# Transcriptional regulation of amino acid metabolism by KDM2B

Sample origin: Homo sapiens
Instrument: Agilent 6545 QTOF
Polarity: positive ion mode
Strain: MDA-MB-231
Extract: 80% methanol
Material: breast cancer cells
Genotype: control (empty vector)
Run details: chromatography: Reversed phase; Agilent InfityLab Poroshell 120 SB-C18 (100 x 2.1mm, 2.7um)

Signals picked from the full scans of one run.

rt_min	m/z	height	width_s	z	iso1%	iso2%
1.73	325.106	3.6e5	3	-	-	-
1.74	352.054	9.8e5	4	1	11	-
1.74	231.097	4.7e5	5	-	-	-
1.74	157.035	3.6e5	3	-	-	-
1.74	650.945	3.4e5	7	-	-	-
1.74	282.119	3.0e5	3	-	-	-
1.74	229.154	2.4e5	5	-	-	-
1.75	241.079	1.5e6	5	1	9	-
1.75	368.148	1.3e6	4	1	13	-
1.75	365.112	8.3e5	5	-	-	-
1.75	169.035	7.8e5	4	-	-	-
1.75	171.026	7.4e5	3	-	-	-
1.75	131.034	5.8e5	5	-	-	-
1.75	196.180	3.4e5	5	-	-	-
1.75	302.121	2.7e5	4	-	-	-
1.75	384.142	2.2e5	4	-	-	-
1.75	286.139	2.0e5	4	-	-	-
1.75	257.053	1.9e5	3	-	-	-
1.75	500.153	1.6e5	4	-	-	-
1.76	529.984	5.7e5	16	-	-	-
1.76	143.034	3.9e5	27	-	-	-
1.76	144.605	3.3e5	4	-	-	-
1.76	206.102	2.8e5	5	-	-	-
1.76	608.087	1.6e5	10	-	-	-
1.78	175.090	1.5e6	29	-	-	-
1.78	188.034	7.5e5	6	-	-	-
1.78	288.202	6.6e5	5	-	-	-
1.78	264.155	5.7e5	6	-	-	-
1.78	225.622	4.0e5	3	-	-	-
1.78	450.236	3.4e5	3	-	-	-
1.78	375.198	2.4e5	5	-	-	-
1.78	420.055	2.2e5	8	-	-	-
1.78	278.116	2.1e5	3	-	-	-
1.78	544.081	1.7e5	3	-	-	-
1.78	95.086	1.7e5	28	-	-	-
1.79	180.068	9.3e5	8	-	-	-
1.79	322.105	5.9e5	5	-	-	-
1.79	348.140	5.7e5	5	-	-	-
1.79	428.036	4.6e5	19	-	-	-
1.79	250.037	4.4e5	9	-	-	-
1.79	382.127	3.6e5	5	-	-	-
1.79	342.085	2.1e5	3	-	-	-
1.79	201.087	1.7e5	7	-	-	-
1.80	405.208	1.3e6	4	1	16	-
1.80	160.144	5.5e5	5	-	-	-
1.80	132.102	4.6e5	17	-	-	-
1.80	172.152	3.8e5	19	-	-	-
1.80	483.990	2.6e5	22	-	-	-
1.80	320.144	1.9e5	5	-	-	-
1.80	235.169	1.7e5	18	-	-	-
1.81	147.028	1.2e6	6	-	-	-
1.81	139.002	1.1e6	6	-	-	-
1.81	236.997	8.0e5	6	-	-	-
1.81	407.042	5.7e5	4	1	14	-
1.81	157.013	5.3e5	6	-	-	-
1.81	366.096	4.8e5	5	1	17	-
1.81	230.990	4.7e5	6	1	8	-
1.81	111.008	4.4e5	5	-	-	-
1.81	349.123	3.0e5	6	1	12	-
1.81	422.035	2.4e5	13	-	-	-
1.81	531.137	2.0e5	6	1	22	-
1.81	429.025	1.9e5	4	1	15	-
1.81	89.079	1.8e5	51	-	-	-
1.81	224.614	1.8e5	4	-	-	-
1.81	276.986	1.6e5	6	-	-	-
1.82	291.950	4.1e5	6	-	-	-
1.82	119.085	4.0e5	29	-	-	-
1.82	292.959	2.1e5	6	-	-	-
1.82	238.092	1.9e5	5	-	-	-
1.82	161.969	1.5e5	23	-	-	-
1.83	208.063	2.5e5	3	-	-	-
1.83	326.095	1.5e5	4	-	-	-
1.85	267.100	1.2e6	4	-	-	-
1.85	187.126	6.0e5	15	-	-	-
1.85	304.113	5.8e5	4	1	13	-
1.85	245.076	2.9e5	6	-	-	-
1.85	281.116	1.8e5	3	-	-	-
1.86	234.097	7.1e5	6	-	-	-
1.86	248.148	6.5e5	4	-	-	-
1.86	509.006	3.3e5	20	-	-	-
1.86	180.086	3.0e5	25	-	-	-
1.86	297.084	2.1e5	8	-	-	-
1.86	302.134	1.9e5	6	-	-	-
1.86	361.208	1.6e5	4	-	-	-
1.87	606.918	7.6e5	24	1	17	-
1.87	198.209	6.0e5	47	-	-	-
1.87	155.081	5.8e5	6	-	-	-
1.87	120.981	3.7e5	19	-	-	-
1.87	125.071	2.7e5	5	-	-	-
1.87	514.108	2.0e5	5	1	30	-
1.87	332.075	1.9e5	3	-	-	-
1.87	523.054	1.6e5	6	-	-	-
1.87	615.971	1.6e5	14	-	-	-
1.87	478.128	1.6e5	6	1	20	-
1.88	164.984	8.5e5	29	-	-	-
1.88	436.148	5.4e5	5	1	21	-
1.88	137.045	4.3e5	3	-	-	-
1.88	186.076	1.7e5	9	-	-	-
1.88	440.132	1.7e5	6	-	-	-
1.89	134.060	6.5e5	4	-	-	-
1.89	154.086	4.2e5	4	-	-	-
1.89	209.096	2.4e5	4	-	-	-
1.90	278.572	3.2e5	8	-	-	-
1.90	167.971	2.6e5	6	-	-	-
1.90	139.086	1.9e5	3	-	-	-
1.90	172.976	1.8e5	16	-	-	-
1.92	310.095	9.2e5	6	1	13	-
1.92	129.102	3.8e5	5	-	-	-
1.92	202.180	3.1e5	5	-	-	-
1.92	186.058	2.6e5	4	-	-	-
1.93	290.134	3.7e5	6	-	-	-
1.94	107.070	2.8e5	6	-	-	-
1.94	348.069	2.5e5	8	-	-	-
1.94	205.003	1.8e5	4	-	-	-
1.94	215.139	1.7e5	15	-	-	-
1.95	446.084	1.5e6	8	-	-	-
1.95	96.042	8.6e5	5	-	-	-
1.95	523.997	6.5e5	46	-	-	-
1.95	256.081	2.0e5	8	-	-	-
1.95	379.127	1.8e5	7	-	-	-
1.95	246.976	1.6e5	4	-	-	-
1.96	262.001	2.4e5	7	-	-	-
1.96	556.138	2.3e5	6	1	26	-
1.96	201.123	2.0e5	11	-	-	-
1.96	246.028	1.9e5	8	-	-	-
1.97	175.107	1.5e6	3	1	6	-
1.97	190.107	1.1e6	5	-	-	-
1.97	229.974	8.2e5	8	-	-	-
1.97	797.243	6.5e5	4	1	43	-
1.97	359.016	5.5e5	6	1	12	-
1.97	168.005	5.1e5	4	-	-	-
1.97	410.116	4.9e5	4	1	18	-
1.97	303.056	4.3e5	6	-	-	-
1.97	404.014	4.1e5	5	-	-	-
1.97	360.139	3.4e5	6	1	18	-
1.97	343.044	3.1e5	6	-	-	-
1.97	358.008	2.2e5	5	-	-	-
1.97	689.954	2.1e5	8	1	23	-
1.97	539.160	2.0e5	4	-	-	-
1.97	818.999	1.9e5	5	-	-	-
1.97	813.217	1.9e5	3	-	-	-
1.97	390.034	1.7e5	6	-	-	-
1.97	442.053	1.7e5	4	-	-	-
1.98	187.107	1.2e6	3	-	-	-
1.98	260.992	8.8e5	7	-	-	-
1.98	274.971	3.8e5	7	-	-	-
1.98	232.012	3.2e5	8	-	-	-
1.98	245.112	1.9e5	7	-	-	-
1.98	420.197	1.9e5	6	-	-	-
2.00	139.050	1.3e6	4	-	-	-
2.00	121.040	6.3e5	3	-	-	-
2.00	246.144	2.7e5	3	-	-	-
2.00	217.118	2.1e5	12	-	-	-
2.01	120.065	1.5e6	39	-	-	-
2.01	184.057	1.0e6	3	-	-	-
2.01	204.134	4.6e5	3	-	-	-
2.01	487.116	4.0e5	6	1	20	-
2.01	447.087	3.0e5	9	-	-	-
2.01	327.007	2.4e5	30	-	-	-
2.01	409.138	1.9e5	5	-	-	-
2.01	291.117	1.8e5	4	-	-	-
2.02	440.096	1.0e6	10	1	15	-
2.02	312.067	2.6e5	5	-	-	-
2.02	433.331	2.4e5	370	-	-	-
2.02	208.063	2.0e5	6	-	-	-
2.02	198.710	1.9e5	33	-	-	-
2.02	115.075	1.8e5	22	-	-	-
2.03	181.053	4.6e5	5	-	-	-
2.03	437.133	2.1e5	4	-	-	-
2.03	207.133	1.7e5	5	-	-	-
2.04	341.094	3.3e5	3	-	-	-
2.04	178.086	2.7e5	7	-	-	-
2.04	247.092	1.7e5	8	-	-	-
2.05	319.112	4.8e5	4	-	-	-
2.05	602.185	1.6e5	6	-	-	-
2.07	184.073	4.3e5	10	-	-	-
2.07	310.086	2.0e5	7	-	-	-
2.08	635.140	1.4e6	6	1	26	11
2.08	144.065	8.8e5	16	-	-	-
2.08	338.101	6.7e5	4	-	-	-
2.08	251.123	3.8e5	7	-	-	-
2.08	297.108	3.2e5	5	-	-	-
2.08	420.587	2.4e5	5	-	-	-
2.08	276.118	2.2e5	6	-	-	-
2.08	333.537	2.1e5	6	-	-	-
2.08	306.129	2.0e5	5	-	-	-
2.08	275.008	1.8e5	5	-	-	-
2.09	334.042	4.6e5	6	2	30	-
2.09	288.987	4.6e5	6	-	-	-
2.09	322.106	4.2e5	3	-	-	-
2.09	666.068	3.9e5	5	-	-	-
2.09	340.080	3.6e5	5	-	-	-
2.09	667.077	3.2e5	6	1	36	48
2.09	639.615	2.7e5	4	2	68	-
2.09	587.035	2.4e5	6	2	54	-
2.09	323.090	2.3e5	6	-	-	-
2.09	274.022	2.2e5	4	-	-	-
2.09	417.091	2.1e5	6	-	-	-
2.09	802.221	1.8e5	4	1	43	-
2.10	153.040	6.5e5	5	-	-	-
2.10	429.118	5.0e5	3	2	41	-
2.10	326.056	3.8e5	6	2	29	-
2.10	289.995	3.2e5	6	-	-	-
2.10	248.148	2.5e5	5	-	-	-
2.10	484.116	2.3e5	5	-	-	-
2.10	919.234	2.3e5	4	2	83	-
2.10	335.043	2.2e5	6	-	-	-
2.10	339.056	1.7e5	3	-	-	-
2.11	364.116	1.3e6	6	1	15	-
2.11	230.185	7.6e5	6	1	12	-
2.11	267.058	3.5e5	3	-	-	-
2.11	277.139	2.0e5	6	-	-	-
2.13	248.031	4.4e5	5	-	-	-
2.13	266.042	2.7e5	5	-	-	-
2.13	280.057	2.1e5	5	-	-	-
2.15	210.043	1.4e6	6	1	8	-
2.15	94.065	1.7e5	9	-	-	-
2.16	162.076	1.3e6	5	-	-	-
2.16	540.203	4.8e5	4	1	19	-
2.16	533.122	4.8e5	5	1	24	-
2.16	264.071	2.1e5	6	-	-	-
2.16	467.617	1.6e5	4	-	-	-
2.17	267.145	1.3e6	5	-	-	-
2.17	360.032	3.8e5	6	1	15	9
2.17	192.086	3.4e5	4	-	-	-
2.17	104.107	3.1e5	6	-	-	-
2.17	207.133	2.8e5	5	-	-	-
2.17	237.090	2.5e5	5	1	17	-
2.17	301.052	2.3e5	6	-	-	-
2.17	115.039	2.2e5	12	-	-	-
2.18	665.128	1.4e6	4	1	25	6
2.18	304.065	1.3e6	5	-	-	-
2.18	437.132	9.1e5	5	1	17	4
2.18	660.173	7.5e5	4	1	28	7
2.18	339.103	5.3e5	5	-	-	-
2.18	420.993	4.5e5	5	-	-	-
2.18	276.071	3.2e5	5	-	-	-
2.18	286.055	2.9e5	6	1	11	-
2.18	258.060	2.2e5	5	-	-	-
2.19	367.133	5.5e5	4	1	14	-
2.19	277.085	4.7e5	4	1	13	-
2.19	194.117	4.1e5	30	-	-	-
2.19	295.095	4.0e5	5	1	13	-
2.19	303.184	3.9e5	8	1	14	-
2.19	85.029	3.0e5	17	-	-	-
2.19	205.118	2.6e5	4	-	-	-
2.19	139.086	2.0e5	145	-	-	-
2.21	172.977	2.4e5	8	-	-	-
2.21	464.372	1.8e5	27	1	36	-
2.22	265.138	5.0e5	3	-	-	-
2.22	89.071	2.7e5	5	-	-	-
2.22	87.081	2.6e5	42	-	-	-
2.22	191.971	2.5e5	14	-	-	-
2.22	242.063	2.3e5	6	-	-	-
2.22	213.123	1.8e5	9	-	-	-
2.23	185.164	8.3e5	5	-	-	-
2.23	371.144	5.1e5	4	1	18	-
2.23	132.102	4.1e5	15	-	-	-
2.23	269.160	3.8e5	5	-	-	-
2.24	401.154	8.2e5	2	-	-	-
2.24	193.986	1.6e5	4	-	-	-
2.25	226.045	3.1e5	7	-	-	-
2.25	342.072	3.0e5	5	-	-	-
2.25	199.180	3.0e5	78	-	-	-
2.25	109.065	2.4e5	6	-	-	-
2.26	327.079	7.6e5	5	1	13	-
2.26	282.006	5.2e5	6	1	11	30
2.26	266.033	4.3e5	7	-	-	-
2.26	227.138	4.0e5	6	-	-	-
2.26	107.049	3.8e5	6	-	-	-
2.26	302.133	2.0e5	3	-	-	-
2.26	375.223	1.8e5	3	-	-	-
2.26	326.123	1.7e5	8	-	-	-
2.27	121.065	9.5e5	5	-	-	-
2.27	313.024	4.8e5	6	1	16	-
2.27	586.153	3.9e5	10	1	36	-
2.27	462.071	2.9e5	5	-	-	-
2.27	689.074	2.8e5	6	1	43	-
2.27	208.063	2.7e5	8	-	-	-
2.27	430.443	2.5e5	83	-	-	-
2.27	221.092	2.1e5	3	-	-	-
2.27	280.997	1.7e5	6	-	-	-
2.27	361.138	1.6e5	4	-	-	-
2.29	383.112	1.5e6	4	1	16	-
2.29	477.146	3.2e5	4	1	22	-
2.29	241.154	2.9e5	31	-	-	-
2.29	318.054	2.0e5	3	-	-	-
2.29	265.111	1.7e5	12	-	-	-
2.29	415.139	1.6e5	3	-	-	-
2.30	296.072	1.6e6	4	1	10	11
2.30	104.107	6.4e5	14	-	-	-
2.30	189.123	3.3e5	5	-	-	-
2.31	247.128	6.6e5	5	1	11	-
2.31	262.037	4.5e5	6	-	-	-
2.31	407.110	4.4e5	5	-	-	-
2.31	113.060	1.7e5	8	-	-	-
2.32	366.132	4.3e5	4	-	-	-
2.32	253.085	1.6e5	4	-	-	-
2.33	352.116	4.6e5	6	1	13	-
2.33	313.139	2.0e5	4	1	22	-
2.34	775.210	4.7e5	6	1	37	15
2.34	405.143	4.0e5	4	1	15	-
2.34	360.082	3.8e5	6	-	-	-
2.34	136.953	3.1e5	48	-	-	-
2.34	246.144	2.4e5	4	-	-	-
2.36	177.123	1.1e6	6	1	7	-
2.36	114.055	7.5e5	6	-	-	-
2.37	154.047	1.2e6	5	-	-	-
2.37	86.060	4.4e5	18	-	-	-
2.38	158.081	3.5e5	11	-	-	-
2.38	259.092	2.8e5	6	-	-	-
2.39	233.149	2.3e5	3	-	-	-
2.42	323.063	2.8e5	4	-	-	-
2.42	191.000	1.6e5	4	-	-	-
2.42	515.110	1.5e5	6	1	17	7
2.44	233.113	3.3e5	4	-	-	-
2.44	437.132	2.6e5	5	1	15	-
2.45	102.970	5.3e5	114	-	-	-
2.45	120.981	4.4e5	86	-	-	-
2.45	162.969	2.0e5	25	-	-	-
2.45	159.969	2.0e5	25	-	-	-
2.45	238.074	1.6e5	6	-	-	-
2.48	219.133	4.2e5	4	-	-	-
2.49	143.081	1.1e6	13	-	-	-
2.49	247.128	1.1e6	4	-	-	-
2.49	260.160	5.9e5	4	1	17	-
2.49	157.097	5.5e5	13	-	-	-
2.49	125.071	4.8e5	15	-	-	-
2.50	237.086	2.6e5	4	-	-	-
2.50	156.065	2.5e5	4	-	-	-
2.50	394.091	1.5e5	6	-	-	-
2.51	305.170	2.4e5	4	-	-	-
2.52	311.123	7.5e5	5	1	15	-
2.52	323.090	5.9e5	6	-	-	-
2.52	363.120	1.7e5	5	-	-	-
2.53	285.178	6.2e5	4	1	15	-
2.53	232.026	4.4e5	7	-	-	-
2.53	180.102	4.4e5	8	-	-	-
2.53	177.042	3.9e5	12	-	-	-
2.53	639.097	3.4e5	6	1	18	-
2.53	277.024	2.6e5	6	-	-	-
2.53	347.148	2.0e5	5	-	-	-
2.53	177.159	1.9e5	8	-	-	-
2.55	176.037	1.2e6	7	-	-	-
2.55	115.075	6.3e5	6	-	-	-
2.55	362.112	3.9e5	5	-	-	-
2.55	114.066	3.7e5	53	-	-	-
2.55	447.201	2.4e5	3	-	-	-
2.55	432.238	1.7e5	5	-	-	-
2.55	578.295	1.6e5	5	-	-	-
2.55	234.026	1.6e5	6	-	-	-
2.56	351.175	7.4e5	4	-	-	-
2.56	242.063	2.9e5	5	-	-	-
2.56	216.054	2.1e5	8	-	-	-
2.56	129.055	1.6e5	4	-	-	-
2.57	113.034	1.7e5	6	-	-	-
2.57	235.169	1.7e5	84	-	-	-
2.58	238.107	1.9e5	5	-	-	-
2.58	95.086	1.7e5	91	-	-	-
2.58	237.090	1.6e5	3	-	-	-
2.59	104.071	2.8e5	12	-	-	-
2.59	254.102	2.7e5	6	-	-	-
2.59	191.146	2.5e5	39	-	-	-
2.59	294.057	1.7e5	6	-	-	-
2.62	192.086	8.6e5	6	1	8	-
2.62	162.968	2.1e5	18	-	-	-
2.62	149.012	2.1e5	32	-	-	-
2.63	487.116	1.6e5	4	1	23	-
2.63	281.079	1.6e5	5	-	-	-
2.64	247.128	4.2e5	4	1	13	-
2.64	156.065	2.2e5	6	-	-	-
2.65	233.149	1.3e6	5	1	11	-
2.65	202.070	7.7e5	6	-	-	-
2.66	119.085	4.1e5	543	-	-	-
2.66	314.091	2.6e5	6	1	12	-
2.67	149.961	7.8e5	96	-	-	-
2.67	291.118	3.0e5	4	1	13	-
2.67	253.117	2.4e5	4	-	-	-
2.67	508.170	2.1e5	5	-	-	-
2.69	333.165	3.8e5	4	-	-	-
2.69	435.208	3.0e5	6	-	-	-
2.69	90.948	2.8e5	62	-	-	-
2.70	362.113	4.1e5	6	-	-	-
2.70	216.054	2.6e5	8	-	-	-
2.70	210.196	2.2e5	8	-	-	-
2.70	294.100	2.0e5	4	-	-	-
2.71	285.177	3.6e5	5	-	-	-
2.71	447.201	2.8e5	6	1	47	-
2.71	363.121	2.5e5	5	-	-	-
2.71	129.091	1.6e5	39	-	-	-
2.71	432.238	1.5e5	5	-	-	-
2.72	277.024	3.1e5	8	-	-	-
2.72	639.096	2.6e5	7	-	-	-
2.72	347.148	2.1e5	5	-	-	-
2.72	578.295	1.9e5	5	-	-	-
2.73	263.045	7.5e5	7	1	8	-
2.73	232.026	5.1e5	7	-	-	-
2.73	364.116	3.8e5	6	1	36	-
2.73	267.100	2.0e5	5	-	-	-
2.75	402.093	1.2e6	6	1	22	-
